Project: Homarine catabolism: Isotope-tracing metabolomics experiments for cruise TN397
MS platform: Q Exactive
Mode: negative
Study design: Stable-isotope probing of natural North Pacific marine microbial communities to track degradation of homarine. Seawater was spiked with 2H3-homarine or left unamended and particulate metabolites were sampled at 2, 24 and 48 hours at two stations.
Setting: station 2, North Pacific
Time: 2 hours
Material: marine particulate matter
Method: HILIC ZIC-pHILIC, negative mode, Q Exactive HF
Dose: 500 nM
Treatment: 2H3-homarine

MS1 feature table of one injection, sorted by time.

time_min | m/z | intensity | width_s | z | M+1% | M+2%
6.12 | 199.1701 | 5.7e4 | 15 | - | - | -
6.12 | 238.1277 | 5.7e4 | 50 | - | - | -
6.15 | 91.0389 | 4.1e5 | 18 | - | - | -
6.15 | 123.0302 | 6.5e4 | 10 | - | - | -
6.15 | 336.3280 | 6.0e4 | 12 | - | - | -
6.16 | 61.0174 | 3.7e5 | 6 | - | - | -
6.16 | 61.0361 | 1.1e5 | 41 | - | - | -
6.16 | 122.0238 | 7.2e4 | 30 | - | - | -
6.16 | 151.0392 | 4.4e4 | 21 | - | - | -
6.19 | 213.0891 | 1.5e5 | 9 | - | - | -
6.19 | 103.0291 | 6.6e4 | 25 | - | - | -
6.19 | 205.0727 | 6.3e4 | 13 | - | - | -
6.19 | 187.0983 | 5.3e4 | 14 | - | - | -
6.19 | 176.0459 | 4.5e4 | 19 | - | - | -
6.21 | 164.0652 | 5.5e4 | 20 | - | - | -
6.21 | 157.0115 | 5.2e4 | 6 | - | - | -
6.24 | 114.0550 | 4.7e4 | 15 | - | - | -
6.25 | 119.0434 | 5.4e4 | 11 | - | - | -
6.27 | 78.9657 | 5.2e4 | 5 | - | - | -
6.27 | 129.0548 | 5.1e4 | 10 | - | - | -
6.28 | 61.0021 | 1.6e5 | 6 | - | - | -
6.28 | 92.0495 | 1.2e5 | 21 | - | - | -
6.28 | 213.0737 | 1.1e5 | 37 | - | - | -
6.28 | 122.0543 | 6.3e4 | 7 | - | - | -
6.28 | 123.0303 | 4.8e4 | 7 | - | - | -
6.30 | 126.0663 | 7.2e4 | 6 | - | - | -
6.30 | 131.0434 | 5.5e4 | 15 | - | - | -
6.30 | 94.0368 | 4.8e4 | 23 | - | - | -
6.30 | 80.0106 | 4.7e4 | 22 | - | - | -
6.31 | 122.0349 | 5.5e5 | 8 | - | - | -
6.31 | 155.0355 | 1.3e5 | 6 | - | - | -
6.31 | 117.0194 | 1.2e5 | 6 | - | - | -
6.31 | 214.0812 | 1.0e5 | 17 | - | - | -
6.31 | 61.0271 | 9.2e4 | 14 | - | - | -
6.31 | 72.9919 | 8.9e4 | 99 | - | - | -
6.31 | 176.0936 | 7.1e4 | 6 | - | - | -
6.31 | 95.0682 | 7.0e4 | 15 | - | - | -
6.31 | 100.0029 | 6.1e4 | 21 | - | - | -
6.31 | 158.0352 | 5.2e4 | 14 | - | - | -
6.31 | 149.0542 | 4.7e4 | 6 | - | - | -
6.33 | 172.0068 | 2.0e5 | 14 | - | - | -
6.33 | 193.0727 | 8.8e4 | 13 | - | - | -
6.33 | 164.0571 | 6.8e4 | 8 | - | - | -
6.33 | 215.1048 | 6.6e4 | 7 | - | - | -
6.33 | 132.0194 | 6.2e4 | 13 | - | - | -
6.33 | 242.1046 | 5.5e4 | 10 | - | - | -
6.33 | 177.0412 | 5.3e4 | 5 | - | - | -
6.33 | 116.9335 | 4.9e4 | 11 | - | - | -
6.33 | 221.1546 | 4.9e4 | 35 | - | - | -
6.34 | 136.0395 | 5.0e5 | 23 | - | - | -
6.34 | 77.9685 | 5.3e4 | 34 | - | - | -
6.36 | 213.0892 | 1.2e5 | 11 | - | - | -
6.36 | 140.0617 | 8.8e4 | 19 | - | - | -
6.36 | 147.0556 | 6.4e4 | 5 | - | - | -
6.37 | 109.9410 | 4.8e4 | 5 | - | - | -
6.42 | 61.0368 | 6.8e4 | 9 | - | - | -
6.42 | 61.2216 | 4.8e4 | 6 | - | - | -
6.42 | 199.1701 | 4.6e4 | 5 | - | - | -
6.43 | 61.0014 | 3.9e5 | 13 | - | - | -
6.43 | 115.0139 | 6.3e4 | 27 | - | - | -
6.43 | 103.0291 | 5.6e4 | 5 | - | - | -
6.45 | 122.0349 | 5.9e5 | 3 | - | - | -
6.45 | 108.0386 | 1.8e5 | 5 | - | - | -
6.45 | 139.0615 | 7.5e4 | 40 | - | - | -
6.45 | 61.0047 | 7.3e4 | 5 | - | - | -
6.45 | 227.1048 | 6.7e4 | 9 | - | - | -
6.48 | 251.0787 | 1.1e5 | 23 | - | - | -
6.54 | 161.0459 | 5.9e5 | 4 | - | - | -
6.54 | 161.0826 | 5.8e5 | 4 | - | - | -
6.54 | 112.0397 | 5.8e5 | 4 | - | - | -
6.54 | 99.0189 | 5.7e5 | 5 | - | - | -
6.54 | 184.0623 | 5.7e5 | 4 | - | - | -
6.54 | 119.0241 | 5.6e5 | 4 | - | - | -
6.54 | 65.9974 | 5.6e5 | 5 | - | - | -
6.54 | 125.0346 | 5.5e5 | 4 | - | - | -
6.54 | 162.0778 | 5.5e5 | 4 | - | - | -
6.54 | 112.0506 | 5.5e5 | 4 | - | - | -
6.54 | 144.0559 | 5.4e5 | 4 | - | - | -
6.54 | 216.0890 | 5.3e5 | 4 | - | - | -
6.54 | 191.0933 | 5.2e5 | 4 | - | - | -
6.54 | 187.0620 | 5.2e5 | 4 | - | - | -
6.54 | 146.0351 | 5.0e5 | 4 | - | - | -
6.54 | 113.0346 | 4.9e5 | 4 | - | - | -
6.54 | 190.0730 | 4.9e5 | 4 | - | - | -
6.54 | 174.0779 | 4.8e5 | 4 | - | - | -
6.54 | 139.0504 | 4.8e5 | 4 | - | - | -
6.54 | 84.0192 | 4.8e5 | 4 | - | - | -
6.54 | 198.0782 | 4.8e5 | 4 | - | - | -
6.54 | 178.0616 | 4.7e5 | 4 | - | - | -
6.54 | 69.0082 | 4.7e5 | 4 | - | - | -
6.54 | 164.0459 | 4.6e5 | 4 | - | - | -
6.54 | 160.0509 | 4.5e5 | 4 | - | - | -
6.54 | 94.0399 | 4.5e5 | 4 | - | - | -
6.54 | 98.0236 | 4.5e5 | 4 | - | - | -
6.54 | 126.0663 | 4.4e5 | 7 | - | - | -
6.54 | 117.0197 | 4.4e5 | 4 | - | - | -
6.54 | 137.0460 | 4.2e5 | 4 | - | - | -
6.54 | 152.0457 | 4.2e5 | 4 | - | - | -
6.54 | 204.0888 | 4.2e5 | 5 | - | - | -
6.54 | 94.0287 | 4.0e5 | 4 | - | - | -
6.54 | 165.0775 | 4.0e5 | 4 | - | - | -
6.54 | 173.0462 | 4.0e5 | 4 | - | - | -
6.54 | 137.0347 | 3.9e5 | 4 | - | - | -
6.54 | 151.0617 | 3.9e5 | 4 | - | - | -
6.54 | 158.0464 | 3.9e5 | 4 | - | - | -
6.54 | 94.0036 | 3.9e5 | 4 | - | - | -
6.54 | 140.0457 | 3.7e5 | 4 | - | - | -
6.54 | 164.0823 | 3.5e5 | 4 | - | - | -
6.54 | 185.0828 | 3.5e5 | 4 | - | - | -
6.54 | 192.0886 | 3.5e5 | 7 | - | - | -
6.54 | 127.0503 | 3.5e5 | 4 | - | - | -
6.54 | 188.0935 | 3.3e5 | 4 | - | - | -
6.54 | 154.0614 | 3.3e5 | 5 | - | - | -
6.54 | 98.0349 | 3.3e5 | 4 | - | - | -
6.54 | 110.0713 | 3.3e5 | 5 | - | - | -
6.54 | 201.0779 | 3.3e5 | 4 | - | - | -
6.54 | 228.0890 | 3.2e5 | 4 | - | - | -
6.54 | 148.0620 | 3.1e5 | 4 | - | - | -
6.54 | 243.0998 | 3.1e5 | 5 | - | - | -
6.54 | 193.0727 | 3.0e5 | 5 | - | - | -
6.54 | 176.0824 | 3.0e5 | 5 | - | - | -
6.54 | 149.0825 | 2.9e5 | 4 | - | - | -
6.54 | 138.0300 | 2.9e5 | 4 | - | - | -
6.54 | 119.0605 | 2.9e5 | 5 | - | - | -
6.54 | 123.0666 | 2.9e5 | 5 | - | - | -
6.54 | 104.0243 | 2.9e5 | 4 | - | - | -
6.54 | 174.0667 | 2.9e5 | 4 | - | - | -
6.54 | 80.0242 | 2.8e5 | 4 | - | - | -
6.54 | 199.0734 | 2.8e5 | 4 | - | - | -
6.54 | 205.0728 | 2.7e5 | 6 | - | - | -
6.54 | 213.0891 | 2.6e5 | 5 | - | - | -
6.54 | 95.0603 | 2.6e5 | 4 | - | - | -
6.54 | 93.0196 | 2.6e5 | 7 | - | - | -
6.54 | 151.0504 | 2.5e5 | 4 | - | - | -
6.54 | 201.0890 | 2.5e5 | 4 | - | - | -
6.54 | 203.0934 | 2.4e5 | 4 | - | - | -
6.54 | 137.0710 | 2.4e5 | 4 | - | - | -
6.54 | 141.0660 | 2.4e5 | 4 | - | - | -
6.54 | 96.9590 | 2.4e5 | 4 | - | - | -
6.54 | 239.1058 | 2.2e5 | 4 | - | - | -
6.54 | 96.0080 | 2.2e5 | 4 | - | - | -
6.54 | 125.0710 | 2.2e5 | 5 | - | - | -
6.54 | 183.0670 | 2.2e5 | 4 | - | - | -
6.54 | 146.0462 | 2.2e5 | 4 | - | - | -
6.54 | 188.0573 | 2.2e5 | 4 | - | - | -
6.54 | 99.0553 | 2.2e5 | 5 | - | - | -
6.54 | 143.0355 | 2.1e5 | 5 | - | - | -
6.54 | 115.0502 | 2.0e5 | 4 | - | - | -
6.54 | 135.0303 | 2.0e5 | 5 | - | - | -
6.54 | 210.0784 | 2.0e5 | 5 | - | - | -
6.54 | 167.0570 | 2.0e5 | 129 | - | - | -
6.54 | 119.0353 | 2.0e5 | 5 | - | - | -
6.54 | 158.0716 | 2.0e5 | 4 | - | - | -
6.54 | 110.0237 | 1.9e5 | 4 | - | - | -
6.54 | 108.0323 | 1.9e5 | 5 | - | - | -
6.54 | 101.0345 | 1.9e5 | 4 | - | - | -
6.54 | 191.0570 | 1.9e5 | 4 | - | - | -
6.54 | 229.0843 | 1.9e5 | 7 | - | - | -
6.54 | 211.0736 | 1.9e5 | 5 | - | - | -
6.54 | 200.0574 | 1.9e5 | 5 | - | - | -
6.54 | 126.0299 | 1.8e5 | 5 | - | - | -
6.54 | 142.0402 | 1.7e5 | 4 | - | - | -
6.54 | 156.0559 | 1.7e5 | 6 | - | - | -
6.54 | 93.0447 | 1.7e5 | 4 | - | - | -
6.54 | 169.0514 | 1.6e5 | 4 | - | - | -
6.54 | 125.0458 | 1.6e5 | 7 | - | - | -
6.54 | 159.0304 | 1.6e5 | 4 | - | - | -
6.54 | 85.0396 | 1.6e5 | 7 | - | - | -
6.54 | 165.0409 | 1.5e5 | 4 | - | - | -
6.54 | 196.0626 | 1.4e5 | 6 | - | - | -
6.54 | 155.0355 | 1.3e5 | 5 | - | - | -
6.54 | 117.0448 | 1.3e5 | 11 | - | - | -
6.54 | 187.0733 | 1.2e5 | 5 | - | - | -
6.54 | 172.0510 | 1.2e5 | 4 | - | - | -
6.54 | 141.0296 | 1.2e5 | 3 | - | - | -
6.54 | 237.0893 | 1.1e5 | 16 | - | - | -
6.54 | 88.0029 | 1.1e5 | 5 | - | - | -
6.54 | 105.9825 | 1.1e5 | 4 | - | - | -
6.54 | 129.0296 | 1.0e5 | 7 | - | - | -
6.54 | 224.0942 | 9.4e4 | 14 | - | - | -
6.54 | 112.0142 | 8.5e4 | 8 | - | - | -
6.54 | 100.0029 | 8.4e4 | 6 | - | - | -
6.54 | 114.0550 | 7.5e4 | 14 | - | - | -
6.54 | 129.0548 | 6.3e4 | 31 | - | - | -
6.54 | 228.0699 | 5.4e4 | 6 | - | - | -
6.54 | 248.7664 | 5.1e4 | 14 | - | - | -
6.55 | 61.0043 | 6.9e4 | 20 | - | - | -
6.58 | 243.0623 | 3.1e5 | 20 | 1 | 13 | -
6.60 | 61.0269 | 9.2e4 | 12 | - | - | -
6.61 | 151.0392 | 4.8e4 | 6 | - | - | -
6.63 | 172.9573 | 2.6e5 | 27 | - | - | -
6.63 | 306.0583 | 1.4e5 | 15 | - | - | -
6.68 | 78.9657 | 6.7e4 | 33 | - | - | -
6.68 | 279.0393 | 6.1e4 | 14 | - | - | -
6.69 | 87.0440 | 4.9e5 | 37 | - | - | -
6.69 | 159.0768 | 1.3e5 | 34 | - | - | -
6.69 | 97.0032 | 5.3e4 | 17 | - | - | -
6.69 | 149.0824 | 4.9e4 | 14 | - | - | -
6.71 | 169.0976 | 2.0e5 | 82 | - | - | -
6.71 | 154.9466 | 7.9e4 | 29 | - | - | -
6.71 | 235.9535 | 5.1e4 | 19 | - | - | -
6.72 | 112.9844 | 4.5e4 | 6 | - | - | -
6.74 | 125.0711 | 7.2e4 | 6 | - | - | -
6.74 | 199.1700 | 4.8e4 | 18 | - | - | -
6.77 | 157.0512 | 3.9e5 | 13 | - | - | -
6.77 | 150.0300 | 6.9e4 | 11 | - | - | -
6.77 | 238.1278 | 4.6e4 | 10 | - | - | -
6.78 | 171.0670 | 3.6e5 | 35 | - | - | -
6.80 | 204.0886 | 7.4e4 | 11 | - | - | -
6.80 | 121.0590 | 5.3e4 | 11 | - | - | -
6.80 | 191.0568 | 4.9e4 | 15 | - | - | -
6.83 | 131.0354 | 5.9e5 | 14 | - | - | -
6.83 | 173.0826 | 2.1e5 | 10 | - | - | -
6.83 | 89.0134 | 2.0e5 | 34 | - | - | -
6.83 | 119.0605 | 1.6e5 | 11 | - | - | -
6.83 | 164.0823 | 1.2e5 | 6 | - | - | -
6.83 | 117.0196 | 9.0e4 | 8 | - | - | -
6.83 | 211.0735 | 6.0e4 | 8 | - | - | -
6.83 | 187.0733 | 5.7e4 | 8 | - | - | -
6.83 | 99.0553 | 5.1e4 | 9 | - | - | -
6.83 | 147.0556 | 4.7e4 | 10 | - | - | -
6.83 | 137.0540 | 4.5e4 | 8 | - | - | -
6.84 | 164.0459 | 6.6e4 | 43 | - | - | -
6.84 | 126.0299 | 4.9e4 | 16 | - | - | -
6.84 | 176.0573 | 4.5e4 | 14 | - | - | -
6.86 | 61.0359 | 1.2e5 | 5 | - | - | -
6.86 | 147.0302 | 6.4e4 | 23 | - | - | -
6.86 | 228.0889 | 5.5e4 | 33 | - | - | -
6.86 | 178.0616 | 4.5e4 | 11 | - | - | -
6.87 | 78.9177 | 5.9e4 | 73 | - | - | -
6.87 | 134.0463 | 5.9e4 | 29 | - | - | -
6.87 | 151.0392 | 4.6e4 | 11 | - | - | -
6.90 | 77.9685 | 4.8e4 | 9 | - | - | -
6.94 | 93.0196 | 5.6e4 | 6 | - | - | -
6.95 | 85.0032 | 5.0e4 | 4 | - | - | -
6.97 | 61.0011 | 4.3e5 | 13 | - | - | -
6.97 | 213.0738 | 9.8e4 | 5 | - | - | -
6.97 | 257.9392 | 5.5e4 | 10 | - | - | -
6.97 | 61.0431 | 5.4e4 | 6 | - | - | -
6.98 | 79.0290 | 9.2e4 | 6 | - | - | -
6.98 | 146.0464 | 4.9e4 | 7 | - | - | -
7.00 | 61.0361 | 1.0e5 | 13 | - | - | -
7.01 | 61.0268 | 8.0e4 | 24 | - | - | -
7.03 | 79.9562 | 2.7e5 | 36 | - | - | -
7.03 | 106.9798 | 2.1e5 | 10 | - | - | -
7.03 | 138.0187 | 1.1e5 | 74 | - | - | -
7.03 | 336.0796 | 7.2e4 | 35 | - | - | -
7.04 | 159.0291 | 2.7e5 | 17 | - | - | -
7.04 | 125.9898 | 1.4e5 | 11 | - | - | -
7.04 | 61.0043 | 1.2e5 | 11 | - | - | -
7.04 | 272.9722 | 5.2e4 | 11 | - | - | -
7.07 | 124.9166 | 5.3e4 | 5 | - | - | -
7.09 | 61.0006 | 5.5e5 | 55 | - | - | -
7.10 | 150.0665 | 4.1e5 | 21 | - | - | -
7.10 | 108.0556 | 2.8e5 | 12 | - | - | -
7.10 | 61.1152 | 2.3e5 | 18 | - | - | -
7.10 | 216.0889 | 1.3e5 | 10 | - | - | -
7.10 | 188.0573 | 1.0e5 | 11 | - | - | -
7.10 | 156.0559 | 9.8e4 | 29 | - | - | -
7.10 | 158.0465 | 8.5e4 | 15 | - | - | -
7.10 | 210.0783 | 8.5e4 | 9 | - | - | -
7.10 | 120.0193 | 7.4e4 | 33 | - | - | -
7.10 | 82.9598 | 7.2e4 | 61 | - | - | -
7.10 | 174.0666 | 6.6e4 | 11 | - | - | -
7.10 | 211.0736 | 5.5e4 | 9 | - | - | -
7.10 | 149.0825 | 5.3e4 | 16 | - | - | -
7.12 | 61.0174 | 4.7e5 | 8 | - | - | -
7.12 | 76.9868 | 4.5e5 | 4 | - | - | -
7.12 | 135.0303 | 2.8e5 | 19 | - | - | -
7.12 | 339.1235 | 8.5e4 | 16 | - | - | -
7.12 | 129.0311 | 6.3e4 | 15 | - | - | -
7.12 | 129.0184 | 6.1e4 | 24 | - | - | -
7.12 | 123.9678 | 4.6e4 | 24 | - | - | -
7.12 | 94.0368 | 4.6e4 | 16 | - | - | -
7.13 | 213.0737 | 1.0e5 | 5 | - | - | -
7.13 | 228.0698 | 4.9e4 | 22 | - | - | -
7.15 | 61.1153 | 2.8e5 | 26 | - | - | -
7.15 | 157.0116 | 5.2e4 | 9 | - | - | -
7.15 | 83.0433 | 5.0e4 | 8 | - | - | -
7.16 | 61.0017 | 2.8e5 | 10 | - | - | -
7.16 | 175.0619 | 2.8e5 | 12 | - | - | -
7.16 | 172.0622 | 2.1e5 | 9 | - | - | -
7.16 | 200.0936 | 1.7e5 | 5 | - | - | -
7.16 | 160.0621 | 1.7e5 | 5 | - | - | -
7.16 | 184.0623 | 1.4e5 | 10 | - | - | -
7.16 | 133.0398 | 1.3e5 | 20 | - | - | -
7.16 | 140.0456 | 8.2e4 | 29 | - | - | -
7.16 | 204.0886 | 7.9e4 | 14 | - | - | -
7.16 | 176.0823 | 7.6e4 | 7 | - | - | -
7.16 | 117.0194 | 7.5e4 | 18 | - | - | -
7.18 | 150.0164 | 1.2e5 | 21 | - | - | -
7.21 | 214.0804 | 8.4e4 | 26 | - | - | -
7.21 | 100.0029 | 6.0e4 | 17 | - | - | -
7.21 | 257.9394 | 5.5e4 | 10 | - | - | -
7.22 | 93.0447 | 7.5e4 | 15 | - | - | -
7.22 | 77.9685 | 6.0e4 | 13 | - | - | -
7.24 | 61.0269 | 1.1e5 | 36 | - | - | -
7.24 | 101.0345 | 7.0e4 | 24 | - | - | -
7.25 | 109.0049 | 1.4e5 | 15 | - | - | -
7.25 | 210.0593 | 1.2e5 | 29 | - | - | -
7.25 | 298.9569 | 1.1e5 | 9 | - | - | -
7.27 | 148.0430 | 1.9e5 | 17 | - | - | -
7.30 | 214.0803 | 1.3e5 | 11 | - | - | -
7.32 | 158.0464 | 6.4e4 | 13 | - | - | -
7.32 | 188.0929 | 4.8e4 | 15 | - | - | -
7.32 | 93.0196 | 4.7e4 | 5 | - | - | -
7.33 | 68.0243 | 6.2e4 | 17 | - | - | -
7.35 | 226.0833 | 6.9e4 | 12 | - | - | -
7.35 | 100.0029 | 4.5e4 | 11 | - | - | -
7.36 | 112.0394 | 4.6e4 | 12 | - | - | -
7.38 | 151.0618 | 8.2e4 | 5 | - | - | -
7.38 | 150.0300 | 5.5e4 | 25 | - | - | -
7.38 | 117.0448 | 5.0e4 | 5 | - | - | -
7.38 | 119.0349 | 4.7e4 | 6 | - | - | -
7.39 | 164.0823 | 6.5e4 | 13 | - | - | -
7.44 | 142.0402 | 5.4e4 | 9 | - | - | -
7.45 | 87.0440 | 4.5e5 | 119 | - | - | -
7.47 | 61.0045 | 1.0e5 | 29 | - | - | -
7.48 | 157.0115 | 5.2e4 | 23 | - | - | -
7.50 | 214.0808 | 1.2e5 | 26 | - | - | -
7.50 | 114.9352 | 8.0e4 | 44 | - | - | -
7.50 | 122.9747 | 7.0e4 | 47 | - | - | -
7.51 | 122.0349 | 2.2e5 | 7 | - | - | -
7.51 | 61.0368 | 9.8e4 | 9 | - | - | -
7.51 | 117.0911 | 5.3e4 | 5 | - | - | -
7.53 | 199.1701 | 4.4e4 | 32 | - | - | -
7.54 | 61.0028 | 1.3e5 | 7 | - | - | -
7.54 | 213.0738 | 1.1e5 | 7 | - | - | -
7.56 | 293.1766 | 5.5e4 | 7 | - | - | -
7.57 | 170.9963 | 9.1e4 | 49 | - | - | -
7.57 | 119.0352 | 4.8e4 | 5 | - | - | -
7.57 | 94.0368 | 4.6e4 | 12 | - | - | -
7.59 | 283.1302 | 1.2e5 | 19 | - | - | -
7.59 | 107.0370 | 5.5e4 | 7 | - | - | -
7.59 | 77.9685 | 5.5e4 | 33 | - | - | -
7.62 | 162.0414 | 3.8e5 | 23 | - | - | -
7.62 | 155.0819 | 1.3e5 | 15 | - | - | -
7.63 | 146.0450 | 1.9e5 | 15 | - | - | -
7.65 | 61.1153 | 2.7e5 | 14 | - | - | -
7.65 | 339.1233 | 8.3e4 | 19 | - | - | -
7.65 | 194.9055 | 4.7e4 | 12 | - | - | -
7.66 | 159.0669 | 5.8e5 | 4 | - | - | -
7.66 | 90.0087 | 5.8e5 | 4 | - | - | -
7.66 | 135.0667 | 5.7e5 | 4 | - | - | -
7.66 | 175.0619 | 5.4e5 | 4 | - | - | -
7.66 | 150.0665 | 5.1e5 | 5 | - | - | -
7.66 | 95.0240 | 5.0e5 | 4 | - | - | -
7.66 | 111.0553 | 4.6e5 | 11 | - | - | -
7.66 | 108.0557 | 4.4e5 | 4 | - | - | -
7.66 | 177.0776 | 4.1e5 | 4 | - | - | -
7.66 | 186.0780 | 4.1e5 | 4 | - | - | -
7.66 | 160.0621 | 4.0e5 | 5 | - | - | -
7.66 | 108.0193 | 3.9e5 | 4 | - | - | -
7.66 | 138.0664 | 3.9e5 | 4 | - | - | -
7.66 | 173.0826 | 3.9e5 | 4 | - | - | -
7.66 | 146.0715 | 3.7e5 | 4 | - | - | -
7.66 | 162.0666 | 3.6e5 | 4 | - | - | -
7.66 | 172.0623 | 3.4e5 | 4 | - | - | -
7.66 | 198.0782 | 3.3e5 | 4 | - | - | -
7.66 | 134.0714 | 3.3e5 | 4 | - | - | -
7.66 | 149.0460 | 3.2e5 | 4 | - | - | -
7.66 | 144.0559 | 3.1e5 | 4 | - | - | -
7.66 | 189.0777 | 3.1e5 | 4 | - | - | -
7.66 | 200.0939 | 2.9e5 | 4 | - | - | -
7.66 | 96.0556 | 2.9e5 | 4 | - | - | -
7.66 | 202.0732 | 2.7e5 | 5 | - | - | -
7.66 | 179.0567 | 2.7e5 | 5 | - | - | -
7.66 | 119.0241 | 2.6e5 | 5 | - | - | -
7.66 | 94.0400 | 2.5e5 | 5 | - | - | -
7.66 | 135.0555 | 2.4e5 | 4 | - | - | -
7.66 | 133.0399 | 2.4e5 | 7 | - | - | -
7.66 | 216.0889 | 2.4e5 | 5 | - | - | -
7.66 | 96.9589 | 2.3e5 | 4 | - | - | -
7.66 | 225.0892 | 2.3e5 | 5 | - | - | -
7.66 | 84.0192 | 2.2e5 | 4 | - | - | -
7.66 | 187.0621 | 2.2e5 | 4 | - | - | -
7.66 | 184.0623 | 2.2e5 | 5 | - | - | -
7.66 | 174.0779 | 2.1e5 | 5 | - | - | -
7.66 | 160.0509 | 2.1e5 | 5 | - | - | -
7.66 | 190.0730 | 2.1e5 | 4 | - | - | -
7.66 | 161.0461 | 2.1e5 | 4 | - | - | -
7.66 | 161.0825 | 2.0e5 | 4 | - | - | -
7.66 | 151.0617 | 1.9e5 | 4 | - | - | -
7.66 | 158.0465 | 1.9e5 | 4 | - | - | -
7.66 | 201.0779 | 1.8e5 | 4 | - | - | -
7.66 | 173.0461 | 1.7e5 | 6 | - | - | -
7.66 | 98.0349 | 1.7e5 | 4 | - | - | -
7.66 | 191.0934 | 1.7e5 | 3 | - | - | -
7.66 | 146.0351 | 1.7e5 | 5 | - | - | -
7.66 | 185.0828 | 1.7e5 | 5 | - | - | -
7.66 | 139.0505 | 1.6e5 | 4 | - | - | -
7.66 | 137.0460 | 1.5e5 | 4 | - | - | -
7.66 | 152.0458 | 1.5e5 | 5 | - | - | -
7.66 | 117.0196 | 1.5e5 | 5 | - | - | -
7.66 | 127.0503 | 1.3e5 | 4 | - | - | -
7.66 | 165.0775 | 1.3e5 | 5 | - | - | -
7.66 | 112.0395 | 1.3e5 | 4 | - | - | -
7.66 | 176.0824 | 1.3e5 | 6 | - | - | -
7.66 | 95.0603 | 1.3e5 | 5 | - | - | -
7.66 | 158.0717 | 1.3e5 | 5 | - | - | -
